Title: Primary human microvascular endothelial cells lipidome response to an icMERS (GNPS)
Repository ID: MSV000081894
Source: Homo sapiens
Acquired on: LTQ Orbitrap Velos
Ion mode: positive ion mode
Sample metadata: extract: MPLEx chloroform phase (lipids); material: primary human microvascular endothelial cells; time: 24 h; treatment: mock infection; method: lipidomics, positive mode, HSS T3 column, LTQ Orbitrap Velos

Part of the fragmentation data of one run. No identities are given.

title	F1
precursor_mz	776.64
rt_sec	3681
"mass/charge","norm. int."
"733.6782","2"
"653.4774","1"
"652.6609","100"
"186.0079","3"
"185.0326","10"
"184.0878","46"
//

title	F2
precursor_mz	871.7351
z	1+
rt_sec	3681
"mass/charge","norm. int."
"855.0793","3"
"853.9456","14"
"843.8530","2"
"825.9043","3"
"813.7094","52"
"812.6742","57"
"811.7946","5"
"786.7421","3"
"729.8990","2"
"689.7777","3"
"688.7109","7"
"687.5345","3"
"686.6030","100"
"685.1182","4"
"633.4714","2"
"492.4205","2"
"309.3635","2"
"184.0002","2"
//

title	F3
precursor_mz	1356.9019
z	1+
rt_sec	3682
"mass/charge","norm. int."
"1339.0653","57"
"1298.0146","19"
"1153.7886","19"
"1041.1858","23"
"851.8614","20"
"813.7868","100"
"791.7784","54"
"790.6096","47"
"789.7438","47"
"788.5813","40"
"787.7547","67"
"775.7266","25"
"774.6683","22"
"772.7084","61"
"763.7774","30"
"761.5722","47"
"760.8442","41"
"748.6208","94"
//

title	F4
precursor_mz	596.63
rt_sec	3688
"mass/charge","norm. int."
"579.6210","44"
"578.6497","100"
"560.7032","8"
//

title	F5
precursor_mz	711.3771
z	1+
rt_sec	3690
"mass/charge","norm. int."
"694.4336","63"
"693.8158","29"
"692.8105","7"
"655.6318","9"
"654.9352","2"
"653.7380","1"
"587.6624","4"
"586.6295","1"
"580.7428","2"
"565.6832","4"
"564.4562","1"
"340.0142","22"
"337.3434","100"
"319.3176","24"
"263.3182","2"
"249.2553","1"
"237.2379","1"
"223.2243","1"
//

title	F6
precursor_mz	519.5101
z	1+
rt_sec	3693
"mass/charge","norm. int."
"501.5013","40"
"221.1898","20"
"207.1735","23"
"183.1375","58"
"179.1789","32"
"179.1426","23"
"165.1632","34"
"165.1269","25"
"151.1476","51"
"141.0907","19"
"137.1321","100"
"137.0956","19"
"123.1164","91"
"113.0592","22"
"111.1163","46"
"109.1007","95"
"97.1006","50"
"95.0850","68"
//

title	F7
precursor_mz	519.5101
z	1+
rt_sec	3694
"mass/charge","norm. int."
"501.5139","100"
"483.5760","11"
"463.4937","11"
"449.4487","10"
"435.4230","22"
"421.4626","18"
"407.3770","14"
"393.3820","20"
"379.3473","19"
"365.3667","17"
"351.3322","19"
"337.3223","16"
"323.3197","16"
"309.3371","13"
"295.2728","11"
"281.3006","11"
"267.2028","9"
"239.2060","7"
//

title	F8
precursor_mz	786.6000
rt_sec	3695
"mass/charge","norm. int."
"768.7824","5"
"767.8740","2"
"727.7072","3"
"726.6910","2"
"646.3964","3"
"645.6512","100"
"601.5953","1"
"504.5165","1"
"311.3643","4"
"310.3305","22"
"309.3083","24"
"184.0494","65"
//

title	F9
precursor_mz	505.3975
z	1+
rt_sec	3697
"mass/charge","norm. int."
"487.5095","100"
"469.4847","7"
"449.5485","4"
"435.2547","3"
"429.4860","3"
"393.4735","3"
"379.3724","3"
"323.3663","4"
"253.2997","4"
"207.2511","3"
"179.2006","4"
"153.1795","3"
"151.0964","13"
"139.1383","6"
"137.1257","5"
"123.1105","9"
"113.0878","2"
"111.1022","5"
//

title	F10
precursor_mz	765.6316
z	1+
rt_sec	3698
"mass/charge","norm. int."
"748.6370","5"
"747.5656","15"
"733.6547","4"
"709.6159","6"
"707.6306","5"
"691.5991","6"
"690.5729","58"
"667.5244","15"
"580.5562","62"
"579.5815","8"
"568.4871","26"
"481.3604","80"
"450.3658","7"
"368.3721","100"
"340.4092","6"
"316.2443","9"
"198.1319","8"
"184.0460","5"
//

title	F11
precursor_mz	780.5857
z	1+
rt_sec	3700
"mass/charge","norm. int."
"762.6396","17"
"639.6094","5"
"484.2755","1"
"421.1268","2"
"420.3309","100"
"392.2814","24"
"390.2839","2"
"389.3102","9"
"361.2844","23"
//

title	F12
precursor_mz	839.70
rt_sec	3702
"mass/charge","norm. int."
"822.8176","1"
"821.7411","29"
"781.6386","2"
"780.6318","34"
"779.6814","12"
"778.8577","1"
"656.6588","5"
"655.6472","1"
"654.6069","18"
"653.6475","2"
"470.5225","25"
"469.5449","85"
"371.4084","2"
"370.3668","2"
"185.0296","2"
"184.0478","100"
//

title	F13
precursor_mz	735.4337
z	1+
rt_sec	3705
"mass/charge","norm. int."
"718.4395","45"
"717.7513","11"
"716.8839","4"
"715.8637","1"
"594.7303","2"
"593.6697","1"
"396.4383","1"
"380.0690","3"
"379.3811","100"
"361.3944","37"
"322.0035","29"
"291.3655","2"
"279.3263","1"
"185.1003","1"
"184.0995","14"
//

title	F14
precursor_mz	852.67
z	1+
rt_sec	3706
"mass/charge","norm. int."
"835.7439","1"
"834.8638","2"
"793.6482","20"
"792.7126","4"
"711.6647","7"
"669.6317","2"
"667.6500","2"
"566.3905","1"
"565.4828","2"
"482.5719","2"
"468.5191","12"
"384.4737","2"
"186.0440","6"
"185.0215","25"
"184.0294","100"
//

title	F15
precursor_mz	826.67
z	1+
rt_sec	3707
"mass/charge","norm. int."
"808.8262","3"
"796.9851","1"
"768.6833","1"
"767.6034","5"
"685.6747","14"
"643.6969","1"
"641.6291","3"
"186.0176","4"
"185.0287","12"
"184.0037","100"
//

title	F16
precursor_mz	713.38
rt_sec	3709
"mass/charge","norm. int."
"696.1235","100"
"694.7347","18"
"677.7792","8"
"676.7386","11"
"524.5707","7"
"523.5131","6"
"468.3995","9"
"467.3774","10"
"440.5009","13"
"439.4072","21"
"342.0864","9"
"340.0092","7"
"339.3464","19"
"338.3508","18"
"337.3709","35"
"319.3600","8"
"294.3251","9"
"266.2669","8"
//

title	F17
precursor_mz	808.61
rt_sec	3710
"mass/charge","norm. int."
"790.6358","37"
"789.6922","9"
"749.5690","7"
"667.6500","70"
"448.2921","60"
"447.3281","100"
"446.3538","59"
"422.3256","7"
"421.3230","13"
"420.3273","10"
"416.3480","9"
"394.3009","9"
"393.2812","20"
"392.2850","17"
"363.2475","7"
"362.2851","15"
"361.2927","12"
"184.0617","7"
//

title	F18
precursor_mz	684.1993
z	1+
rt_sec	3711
"mass/charge","norm. int."
"475.0021","6"
"429.0872","38"
"418.9934","4"
"400.9837","15"
"359.0274","67"
"355.0691","64"
"341.0168","100"
"299.0610","11"
"285.0088","15"
"281.0503","19"
"266.9983","10"
"239.0944","12"
"225.0424","24"
"223.0633","6"
"221.0838","43"
"207.0318","10"
"149.0444","26"
"147.0652","9"
//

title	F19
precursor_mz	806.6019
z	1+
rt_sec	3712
"mass/charge","norm. int."
"446.3377","46"
"415.3193","32"
"392.2912","10"
"387.2880","32"
"361.2724","100"
"348.3615","25"
"269.2254","9"
"203.1788","20"
"133.1008","14"
"131.0851","12"
"129.0542","12"
"121.1006","13"
"119.0851","20"
"107.0850","11"
"105.0694","13"
"95.0849","15"
"93.0693","13"
"91.0536","15"
//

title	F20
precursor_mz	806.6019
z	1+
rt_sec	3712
"mass/charge","norm. int."
"788.6870","17"
"665.6797","8"
"484.3322","2"
"446.3809","100"
"420.3547","15"
"418.3604","2"
"415.3634","8"
"392.3237","20"
"387.3065","5"
"361.3088","16"
//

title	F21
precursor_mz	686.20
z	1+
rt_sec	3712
"mass/charge","norm. int."
"361.0251","72"
"360.0280","38"
"359.0275","65"
"357.0667","28"
"355.0689","23"
"343.0146","100"
"342.0172","50"
"341.0167","100"
"287.0054","20"
"285.0089","42"
"281.0503","26"
"266.9978","23"
"225.0424","58"
"223.0787","21"
"221.0837","77"
"207.0315","22"
"149.0444","92"
"147.0654","29"
//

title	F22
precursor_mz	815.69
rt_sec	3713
"mass/charge","norm. int."
"797.7487","30"
"630.6606","11"
"629.6926","1"
"186.0508","9"
"185.0476","24"
"184.0605","100"
//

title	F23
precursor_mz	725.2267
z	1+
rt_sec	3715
"mass/charge","norm. int."
"708.4541","53"
"707.6533","100"
"706.6691","30"
"689.8387","8"
"681.6719","8"
"669.6740","55"
"668.6877","17"
"666.6172","8"
"627.6343","10"
"578.6996","16"
"468.4909","9"
"451.5396","10"
"425.3885","8"
"365.2894","60"
"364.2989","88"
"362.3560","10"
"361.2774","26"
"351.4326","33"
//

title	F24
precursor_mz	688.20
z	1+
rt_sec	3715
"mass/charge","norm. int."
"433.0839","30"
"431.0851","31"
"363.0221","29"
"362.0256","31"
"361.0247","72"
"359.0605","30"
"357.0668","66"
"345.0117","41"
"344.0145","43"
"343.0143","100"
"342.0165","35"
"341.0154","29"
"311.2939","28"
"283.2621","43"
"225.0432","27"
"223.0796","37"
"221.0834","40"
"149.0445","38"
//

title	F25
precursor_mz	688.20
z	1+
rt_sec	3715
"mass/charge","norm. int."
"671.6508","21"
"670.9972","15"
"433.0878","100"
"432.0887","59"
"431.0981","93"
"430.1163","24"
"429.1292","14"
"359.1544","10"
"358.0728","8"
"357.0791","23"
"356.0843","8"
"355.1314","8"
"344.0422","8"
"343.0877","11"
"342.3155","7"
"311.3670","18"
"283.2624","29"
"255.2017","14"
//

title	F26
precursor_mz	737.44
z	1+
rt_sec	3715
"mass/charge","norm. int."
"720.4735","100"
"719.8366","42"
"718.7507","9"
"681.5696","6"
"613.7017","8"
"604.7629","4"
"591.6447","5"
"552.6327","4"
"382.0034","3"
"381.3928","47"
"380.4082","45"
"379.3987","76"
"361.3505","33"
"324.0441","19"
"323.0793","15"
"322.0449","19"
"263.3277","3"
"249.2771","3"
//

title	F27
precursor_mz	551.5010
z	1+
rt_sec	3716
"mass/charge","norm. int."
"534.6342","15"
"533.6746","15"
"532.6978","5"
"495.3196","60"
"267.2882","9"
"239.2543","100"
"221.2227","9"
"211.2330","10"
"165.1891","6"
"151.1351","9"
"137.1624","11"
"123.1264","12"
//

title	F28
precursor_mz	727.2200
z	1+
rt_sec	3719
"mass/charge","norm. int."
"709.8160","100"
"708.7190","41"
"691.8734","11"
"690.9042","9"
"683.7420","7"
"671.6617","12"
"670.5739","20"
"615.6315","11"
"596.7326","9"
"475.3297","38"
"419.3508","31"
"402.2119","12"
"388.4117","15"
"387.3265","9"
"365.3389","14"
"364.3681","10"
"363.3210","13"
"309.3480","11"
//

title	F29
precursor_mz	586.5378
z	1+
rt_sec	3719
"mass/charge","norm. int."
"569.5277","52"
"568.6116","100"
"567.8870","11"
"551.5690","65"
"550.2809","5"
"530.5258","5"
"523.6542","20"
"469.5654","71"
"408.4352","37"
"358.3320","5"
"356.4133","5"
"341.4226","5"
"334.3573","5"
"313.2803","55"
"285.3176","6"
"264.2791","11"
"262.2667","5"
"245.2250","8"
//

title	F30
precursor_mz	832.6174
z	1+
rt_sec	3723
"mass/charge","norm. int."
"472.3530","12"
"446.3377","22"
"415.3187","6"
"387.2878","100"
"374.3766","6"
"361.2723","26"
"348.3616","12"
"203.1788","6"
"184.0728","23"
"133.1006","8"
"131.0850","7"
"121.1006","7"
"119.0851","8"
"107.0850","6"
"105.0693","7"
"95.0849","9"
"93.0693","7"
"91.0536","8"
//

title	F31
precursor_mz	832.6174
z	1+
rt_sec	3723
"mass/charge","norm. int."
"814.7201","23"
"803.4844","1"
"774.6603","2"
"773.5439","1"
"691.7305","7"
"647.6422","2"
"472.3904","64"
"470.4041","2"
"447.1573","3"
"446.3652","100"
"444.4133","3"
"418.3566","7"
"415.3816","2"
"392.3302","1"
"387.3231","25"
"361.3117","8"
//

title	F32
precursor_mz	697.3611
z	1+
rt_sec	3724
"mass/charge","norm. int."
"680.4666","59"
"679.8257","78"
"678.7349","24"
"661.7208","4"
"641.5193","40"
"639.6147","5"
"638.8635","2"
"637.6630","2"
"613.7402","2"
"585.5364","3"
"579.4987","2"
"578.6255","2"
"566.7485","12"
"340.1673","37"
"323.2962","100"
"312.3001","4"
"311.2328","20"
"305.3762","17"
//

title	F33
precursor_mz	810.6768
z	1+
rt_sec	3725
"mass/charge","norm. int."
"793.7772","3"
"792.6848","100"
"752.6635","3"
"751.6118","52"
"750.6453","31"
"669.6328","30"
"668.6611","5"
"667.6707","3"
"648.6500","8"
"641.5963","2"
"630.6209","21"
"627.5852","5"
"625.6138","3"
"469.5477","3"
"468.5247","6"
"449.4550","2"
"448.3886","2"
"184.0517","23"
//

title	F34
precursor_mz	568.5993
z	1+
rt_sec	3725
"mass/charge","norm. int."
"568.5997","100"
"550.5897","3"
"549.5768","1"
"328.3562","1"
"312.3246","3"
"301.3285","1"
"300.3250","51"
"296.3300","3"
"282.3145","1"
"272.2938","1"
"269.2736","1"
"268.2707","8"
"267.2673","8"
"111.1163","1"
"97.1006","2"
//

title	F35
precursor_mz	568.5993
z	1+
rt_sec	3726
"mass/charge","norm. int."
"551.5486","3"
"550.6013","10"
"549.6469","4"
"505.5722","2"
"356.4017","1"
"328.4060","4"
"301.2936","8"
"300.3306","100"
"282.3164","3"
"269.3387","2"
"268.2873","13"
"267.2912","11"
//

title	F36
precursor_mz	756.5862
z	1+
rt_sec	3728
"mass/charge","norm. int."
"738.6469","31"
"615.5958","6"
"446.3654","8"
"444.4012","5"
"420.3419","6"
"418.3552","5"
"393.3298","21"
"392.3213","100"
"390.3399","20"
"367.3638","6"
"365.3069","26"
"364.3026","57"
"337.2991","1"
"294.3330","2"
"266.3359","2"
//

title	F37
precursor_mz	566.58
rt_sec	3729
"mass/charge","norm. int."
"549.6251","10"
"548.6539","38"
"547.6786","1"
"538.6773","1"
"537.6389","3"
"536.5946","2"
"510.3396","2"
"440.2212","2"
"328.4006","3"
"310.3678","8"
"300.3349","15"
"296.3431","4"
"295.3229","3"
"282.2971","9"
"268.2376","5"
"267.3154","100"
"239.2782","3"
"211.2471","2"
//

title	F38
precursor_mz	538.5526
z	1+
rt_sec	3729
"mass/charge","norm. int."
"520.5416","43"
"492.4745","4"
"464.5200","7"
"323.3299","5"
"300.3266","9"
"282.3153","10"
"272.2936","12"
"268.2958","4"
"267.2672","89"
"254.2846","9"
"239.2360","100"
"183.1740","12"
"123.1164","8"
"114.0911","4"
"111.1163","5"
"109.1006","9"
"97.1007","4"
"95.0848","7"
//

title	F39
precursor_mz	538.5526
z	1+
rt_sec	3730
"mass/charge","norm. int."
"521.5617","36"
"520.6842","35"
"505.1677","2"
"504.4945","4"
"503.5659","100"
"502.6595","4"
"492.5605","2"
"485.5410","12"
"445.5371","2"
"436.5149","1"
"381.4318","3"
"300.3399","5"
"272.2932","4"
"267.2874","16"
"254.2286","6"
"239.2210","13"
"191.1502","3"
"167.1595","6"
//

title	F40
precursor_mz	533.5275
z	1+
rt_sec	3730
"mass/charge","norm. int."
"179.1425","29"
"169.1217","25"
"165.1632","35"
"165.1268","21"
"155.1062","40"
"151.1475","67"
"151.1112","30"
"141.0905","27"
"137.1320","73"
"137.0956","43"
"127.0749","30"
"123.1163","100"
"123.0799","31"
"113.0592","92"
"111.1163","32"
"109.1007","99"
"97.1005","34"
"95.0849","61"
//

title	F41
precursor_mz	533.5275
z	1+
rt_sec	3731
"mass/charge","norm. int."
"515.5369","100"
"477.4452","14"
"463.4755","12"
"449.4404","16"
"407.3978","17"
"393.4055","16"
"379.3502","14"
"365.3439","22"
"351.3123","19"
"337.3326","16"
"323.2903","19"
"309.2964","21"
"295.2668","16"
"281.2469","18"
"267.1960","17"
"253.2280","12"
"239.2069","15"
"225.1626","12"
//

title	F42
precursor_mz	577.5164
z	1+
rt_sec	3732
"mass/charge","norm. int."
"577.5160","100"
"265.2516","17"
"247.2411","8"
"239.2362","12"
"165.1630","5"
"163.1476","4"
"151.1475","7"
"149.1319","8"
"137.1320","10"
"135.1164","15"
"125.1319","5"
"123.1163","21"
"121.1006","14"
"111.1162","11"
"109.1006","31"
"107.0849","4"
"97.1005","20"
"95.0849","38"
//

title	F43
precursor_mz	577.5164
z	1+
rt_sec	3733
"mass/charge","norm. int."
"560.5912","7"
"559.5901","100"
"558.6011","21"
"541.6070","12"
"521.4254","18"
"519.6140","5"
"503.5821","11"
"321.2907","21"
"313.2940","27"
"265.2529","87"
"247.2610","21"
"239.2247","42"
"151.1709","13"
"149.1734","5"
"137.1518","8"
"135.0968","8"
"125.1674","6"
"123.1662","8"
//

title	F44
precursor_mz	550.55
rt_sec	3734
"mass/charge","norm. int."
"533.5236","100"
"532.5256","18"
"515.5605","4"
"495.3106","10"
"494.5269","6"
"492.6541","2"
"297.2855","2"
"295.3544","2"
"284.3087","3"
"267.2981","14"
"249.0893","2"
"239.2207","83"
"221.1897","10"
"211.1566","17"
"193.2338","2"
"137.1003","12"
"125.1151","5"
"123.0846","13"
//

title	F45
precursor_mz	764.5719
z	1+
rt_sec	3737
"mass/charge","norm. int."
"747.7265","20"
"746.7447","11"
"745.8162","5"
"729.7455","11"
"706.7472","4"
"640.6343","4"
"639.6659","4"
"623.5822","5"
"579.5000","76"
"575.5001","47"
"493.4301","15"
"491.3653","100"
"467.3716","60"
"465.3651","16"
"294.2968","7"
"186.0602","4"
"185.0502","12"
"184.0367","44"
//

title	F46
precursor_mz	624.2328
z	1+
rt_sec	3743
"mass/charge","norm. int."
"369.1202","11"
"359.0280","2"
"355.0685","8"
"341.0161","3"
"313.1126","3"
"299.0607","18"
"295.1019","37"
"285.0094","1"
"281.0501","31"
"239.0942","29"
"227.0211","2"
"225.0422","52"
"221.0836","100"
"209.0112","4"
"207.0317","21"
"167.0547","3"
"149.0443","34"
"147.0651","12"
//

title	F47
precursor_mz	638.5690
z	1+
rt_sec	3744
"mass/charge","norm. int."
"621.5995","14"
"620.6165","42"
"424.4150","8"
"383.1043","2"
"372.3650","76"
"371.3621","65"
"355.3387","18"
"354.3580","34"
"354.3223","7"
"353.3513","34"
"339.2885","2"
"323.3276","4"
"312.2978","4"
"311.3143","90"
"310.3091","100"
"296.3308","5"
"283.2623","26"
"267.2667","4"
//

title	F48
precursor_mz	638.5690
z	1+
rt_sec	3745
"mass/charge","norm. int."
"621.6105","30"
"620.6848","100"
"603.5955","20"
"424.4457","1"
"383.1977","1"
"372.4319","3"
"354.4202","20"
"353.3953","18"
"339.3096","34"
"311.3228","7"
"310.3449","2"
"283.3499","3"
//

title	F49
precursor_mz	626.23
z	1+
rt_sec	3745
"mass/charge","norm. int."
"301.0579","11"
"299.0604","15"
"297.0998","22"
"296.1024","13"
"295.1021","26"
"283.0471","19"
"281.0501","23"
"241.0909","13"
"239.0938","27"
"227.0384","24"
"226.0417","13"
"225.0422","54"
"223.0800","36"
"222.0840","30"
"221.0835","100"
"207.0318","23"
"149.0443","43"
"147.0650","16"
//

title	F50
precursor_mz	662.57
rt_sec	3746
"mass/charge","norm. int."
"361.2701","11"
"341.3037","100"
"337.3091","56"
"310.3071","7"
"287.2355","18"
"284.0496","14"
"269.2252","23"
"203.1794","26"
"147.1162","7"
"133.1006","11"
"131.0846","7"
"123.1161","8"
"121.1007","12"
"119.0847","10"
"109.1006","10"
"97.1006","9"
"95.0847","19"
"91.0534","7"
//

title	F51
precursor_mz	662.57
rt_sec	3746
"mass/charge","norm. int."
"645.5861","100"
"644.8679","14"
"627.5821","17"
"607.4836","2"
"519.4572","5"
"361.3090","12"
"359.3209","1"
"341.3090","85"
"339.3339","3"
"337.3513","3"
"287.2385","14"
"269.2283","6"
"203.2465","2"
//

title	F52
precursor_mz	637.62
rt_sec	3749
"mass/charge","norm. int."
"637.6219","37"
"620.5955","8"
"619.6115","42"
"371.3617","100"
"354.3352","16"
"353.3511","57"
"343.3304","2"
"325.3207","1"
"311.2924","3"
"310.3091","81"
//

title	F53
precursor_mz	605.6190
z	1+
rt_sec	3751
"mass/charge","norm. int."
"588.7557","17"
"587.6867","100"
"586.6945","13"
"569.6380","26"
"561.6387","11"
"559.6194","6"
"549.5897","9"
"531.6162","10"
"321.3013","11"
"267.2801","12"
"266.2731","11"
"265.2976","36"
"247.2617","10"
"193.1859","25"
"179.1148","13"
"165.1694","10"
"151.1316","24"
"137.1453","9"
//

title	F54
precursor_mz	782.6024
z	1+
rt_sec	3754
"mass/charge","norm. int."
"764.6931","20"
"641.6834","14"
"514.3608","2"
"472.4835","1"
"470.3837","3"
"446.3681","1"
"420.3428","2"
"419.4103","11"
"393.3492","3"
"392.3640","100"
"390.4206","5"
"364.2775","21"
"266.3312","1"
//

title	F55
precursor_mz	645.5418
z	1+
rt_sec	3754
"mass/charge","norm. int."
"628.6452","2"
"627.6008","75"
"589.5889","1"
"361.2971","22"
"343.2907","4"
"341.3045","81"
"305.3223","1"
"287.8919","3"
"287.2477","100"
"269.2265","26"
"259.2232","6"
"203.1809","13"
"201.1708","1"
"199.2229","2"
"189.1549","7"
"185.1189","2"
"175.2266","2"
"171.1833","2"
//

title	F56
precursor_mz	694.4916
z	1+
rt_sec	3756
"mass/charge","norm. int."
"677.6695","62"
"676.7320","100"
"675.7341","13"
"659.6820","33"
"658.7528","7"
"639.6021","9"
"638.5834","16"
"636.7373","20"
"634.8121","37"
"631.8554","7"
"620.8176","15"
"617.6937","9"
"599.8014","6"
"324.3485","7"
"323.3831","8"
"311.3814","10"
"309.2191","19"
"307.2926","12"
//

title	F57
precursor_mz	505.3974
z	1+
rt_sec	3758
"mass/charge","norm. int."
"487.5591","100"
"486.7347","21"
"469.4748","10"
"449.4380","4"
"435.5063","5"
"431.5266","5"
"421.4199","7"
"393.4263","5"
"379.4177","8"
"337.3322","6"
"235.2565","5"
"221.1953","5"
"193.1821","11"
"179.0313","8"
"137.1529","8"
"125.1548","6"
"123.1158","11"
"109.1370","7"
//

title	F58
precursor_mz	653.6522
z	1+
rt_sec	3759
"mass/charge","norm. int."
"636.7064","21"
"635.6271","65"
"618.7176","3"
"617.6329","3"
"598.5092","3"
"597.4547","100"
"595.7100","11"
"579.6022","4"
"566.6126","4"
"561.5745","4"
"541.4405","6"
"427.4624","3"
"369.3798","4"
"341.3034","7"
"313.3384","3"
"311.2504","5"
"298.3036","3"
"297.3074","6"
//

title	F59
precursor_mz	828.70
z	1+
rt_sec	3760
"mass/charge","norm. int."
"810.7758","28"
"785.6678","4"
"687.7031","17"
"686.7747","2"
"643.6708","7"
"186.0571","2"
"185.0470","16"
"184.0601","100"
//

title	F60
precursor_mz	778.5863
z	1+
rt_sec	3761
"mass/charge","norm. int."
"761.8461","24"
"760.8198","64"
"759.7801","10"
"743.6263","44"
"735.7005","33"
"720.8619","7"
"718.7935","13"
"715.8184","8"
"654.7261","42"
"653.8840","19"
"637.7359","37"
"593.7360","28"
"418.3656","19"
"392.3083","100"
"390.3317","51"
"389.3448","21"
"387.3181","42"
"365.4050","14"
//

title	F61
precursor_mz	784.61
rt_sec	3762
"mass/charge","norm. int."
"766.6509","26"
"765.6699","5"
"725.6392","3"
"643.6164","100"
"421.3732","3"
"420.3471","3"
"419.3676","1"
"394.2662","37"
"393.3077","98"
"392.3561","86"
"391.4109","17"
"390.3378","1"
"366.2649","2"
"365.2661","3"
"364.3245","4"
"295.2794","2"
"294.3184","2"
"184.0856","5"
//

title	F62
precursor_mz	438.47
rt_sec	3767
"mass/charge","norm. int."
"421.3184","7"
"420.4272","13"
"383.1530","100"
"355.3394","5"
"354.3906","19"
"326.9934","5"
//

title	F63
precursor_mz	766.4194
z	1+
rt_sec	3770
"mass/charge","norm. int."
"730.3931","4"
"709.5455","5"
"298.0163","4"
"296.3166","5"
"295.3175","44"
"294.3138","42"
"264.2685","5"
"247.8196","4"
"184.0728","100"
"179.9832","4"
"119.1488","5"
//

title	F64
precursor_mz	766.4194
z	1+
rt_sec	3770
"mass/charge","norm. int."
"749.6680","39"
"748.8395","56"
"747.9268","34"
"723.6976","49"
"709.6952","23"
"668.6927","18"
"642.7552","32"
"641.8077","33"
"625.6722","100"
"586.8267","19"
"581.6646","17"
"493.4438","20"
"482.4602","17"
"378.3749","20"
"340.4028","25"
"294.2913","54"
"264.2959","17"
"184.1527","53"
//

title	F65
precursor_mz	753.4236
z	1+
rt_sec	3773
"mass/charge","norm. int."
"736.5823","27"
"735.6865","100"
"734.8223","33"
"710.6343","12"
"697.5746","41"
"696.6174","33"
"612.6321","38"
"413.1712","10"
"393.2857","70"
"392.2841","91"
"391.3606","10"
"390.3573","26"
"389.3327","15"
"365.3481","25"
"364.2461","36"
"362.3425","25"
"361.3580","20"
"339.7444","12"
//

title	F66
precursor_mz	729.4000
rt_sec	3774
"mass/charge","norm. int."
"712.5148","63"
"711.8862","74"
"710.6861","12"
"671.6157","5"
"669.8541","4"
"655.5435","4"
"585.1732","4"
"391.2241","4"
"353.3429","100"
"352.4030","52"
"351.3626","26"
"344.0852","4"
"343.0573","10"
"342.0507","22"
"340.9706","5"
"339.9724","5"
"335.3814","16"
"333.3163","5"
//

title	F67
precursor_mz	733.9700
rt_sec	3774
"mass/charge","norm. int."
"584.0226","1"
"400.1847","1"
"247.9034","1"
"185.0764","12"
"184.0728","100"
//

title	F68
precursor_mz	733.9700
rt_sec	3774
"mass/charge","norm. int."
"717.7833","1"
"716.6940","6"
"715.7587","18"
"697.8175","3"
"687.6685","3"
"677.5817","2"
"675.7915","4"
"673.9384","2"
"659.5759","2"
"645.7737","3"
"592.6298","9"
"559.6725","1"
"365.4348","1"
"185.0673","4"
"184.0262","100"
//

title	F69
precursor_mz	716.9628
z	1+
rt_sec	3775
"mass/charge","norm. int."
"700.8381","7"
"699.7361","100"
"698.7319","92"
"684.7534","6"
"681.7998","14"
"680.7052","13"
"670.7655","9"
"661.5483","28"
"660.6469","18"
"659.7825","13"
"658.7163","8"
"657.7834","19"
"656.8517","13"
"628.5557","8"
"609.3112","6"
"585.6650","6"
"575.6013","10"
"184.0560","16"
//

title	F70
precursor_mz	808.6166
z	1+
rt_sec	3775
"mass/charge","norm. int."
"446.3382","6"
"419.3508","37"
"418.3065","19"
"417.3350","75"
"392.2913","14"
"391.3196","100"
"390.2755","7"
"363.2886","27"
"320.3304","11"
"294.3146","10"
"184.0729","62"
"135.1165","9"
"121.1007","11"
"109.1007","10"
"107.0851","8"
"105.0694","6"
"95.0849","18"
"93.0694","9"
//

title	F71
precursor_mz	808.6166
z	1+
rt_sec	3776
"mass/charge","norm. int."
"790.6790","35"
"667.6813","26"
"496.3913","4"
"470.3453","3"
"446.4073","27"
"445.7022","4"
"421.3714","4"
"420.3575","4"
"419.3813","14"
"418.3478","100"
"417.4384","32"
"392.3327","63"
"391.4414","29"
"390.3266","30"
"364.3401","3"
"363.3985","5"
"294.3583","3"
"184.1023","3"
//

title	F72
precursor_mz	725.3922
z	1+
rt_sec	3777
"mass/charge","norm. int."
"708.3070","67"
"707.1733","3"
"706.3799","2"
"351.3435","100"
"340.0799","23"
"333.3712","26"
"221.2687","1"
//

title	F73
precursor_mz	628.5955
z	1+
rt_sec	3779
"mass/charge","norm. int."
"611.4091","3"
"610.7044","100"
"610.0833","5"
"598.6934","16"
"439.4358","2"
"411.4223","2"
"408.4535","2"
"366.4402","3"
"280.3352","6"
"264.3299","10"
"263.0083","1"
//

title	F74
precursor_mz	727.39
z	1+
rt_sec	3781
"mass/charge","norm. int."
"710.9257","2"
"710.3085","100"
"709.0499","7"
"708.2962","7"
"669.9273","1"
"354.7959","2"
"353.3997","46"
"342.0690","16"
"341.0656","9"
"340.1174","14"
"223.2271","3"
"211.2648","3"
"165.1488","2"
"153.1714","1"
//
